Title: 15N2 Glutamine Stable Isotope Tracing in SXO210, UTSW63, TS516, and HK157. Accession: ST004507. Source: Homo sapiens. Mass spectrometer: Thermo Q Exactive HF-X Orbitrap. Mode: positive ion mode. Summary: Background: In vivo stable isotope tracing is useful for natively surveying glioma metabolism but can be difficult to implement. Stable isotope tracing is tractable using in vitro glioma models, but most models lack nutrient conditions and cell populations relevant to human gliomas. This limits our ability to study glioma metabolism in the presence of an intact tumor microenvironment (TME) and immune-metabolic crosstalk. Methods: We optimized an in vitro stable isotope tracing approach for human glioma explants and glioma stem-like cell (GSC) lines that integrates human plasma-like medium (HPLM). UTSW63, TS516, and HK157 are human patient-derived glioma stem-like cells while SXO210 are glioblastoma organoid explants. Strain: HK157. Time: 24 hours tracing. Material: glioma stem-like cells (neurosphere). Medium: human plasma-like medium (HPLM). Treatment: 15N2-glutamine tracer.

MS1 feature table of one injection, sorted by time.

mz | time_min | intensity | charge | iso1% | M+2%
170.096 | 13.17 | 5.7e4 | - | - | -
274.993 | 13.17 | 4.7e4 | - | - | -
300.861 | 13.17 | 2.5e4 | - | - | -
234.917 | 13.17 | 2.2e4 | - | - | -
159.076 | 13.19 | 5.4e4 | - | - | -
285.068 | 13.19 | 5.0e4 | - | - | -
422.863 | 13.19 | 3.0e4 | - | - | -
416.912 | 13.19 | 2.8e4 | - | - | -
235.079 | 13.19 | 2.6e4 | - | - | -
104.107 | 13.19 | 2.3e4 | - | - | -
376.898 | 13.21 | 5.1e4 | - | - | -
202.068 | 13.21 | 3.6e4 | - | - | -
395.943 | 13.21 | 3.0e4 | - | - | -
240.094 | 13.21 | 2.8e4 | - | - | -
93.070 | 13.21 | 2.3e4 | - | - | -
810.740 | 13.23 | 3.0e4 | - | - | -
393.907 | 13.23 | 2.8e4 | - | - | -
186.039 | 13.23 | 2.8e4 | - | - | -
89.086 | 13.23 | 2.7e4 | - | - | -
159.112 | 13.23 | 2.2e4 | - | - | -
299.977 | 13.25 | 1.0e5 | - | - | -
89.107 | 13.25 | 2.8e4 | - | - | -
438.839 | 13.27 | 8.1e4 | 1 | 25 | -
139.050 | 13.27 | 3.0e4 | - | - | -
134.117 | 13.27 | 2.4e4 | - | - | -
85.051 | 13.29 | 2.7e4 | - | - | -
404.174 | 13.31 | 3.6e4 | - | - | -
237.993 | 13.31 | 2.8e4 | - | - | -
372.070 | 13.31 | 2.8e4 | - | - | -
484.826 | 13.35 | 5.9e4 | - | - | -
355.010 | 13.35 | 3.2e4 | - | - | -
97.076 | 13.35 | 3.1e4 | - | - | -
72.044 | 13.37 | 3.4e4 | - | - | -
312.943 | 13.37 | 2.5e4 | - | - | -
175.161 | 13.39 | 9.6e4 | - | - | -
256.983 | 13.39 | 8.3e4 | - | - | -
175.114 | 13.39 | 7.3e4 | - | - | -
137.070 | 13.39 | 4.3e4 | - | - | -
386.151 | 13.39 | 2.5e4 | - | - | -
722.740 | 13.39 | 2.4e4 | - | - | -
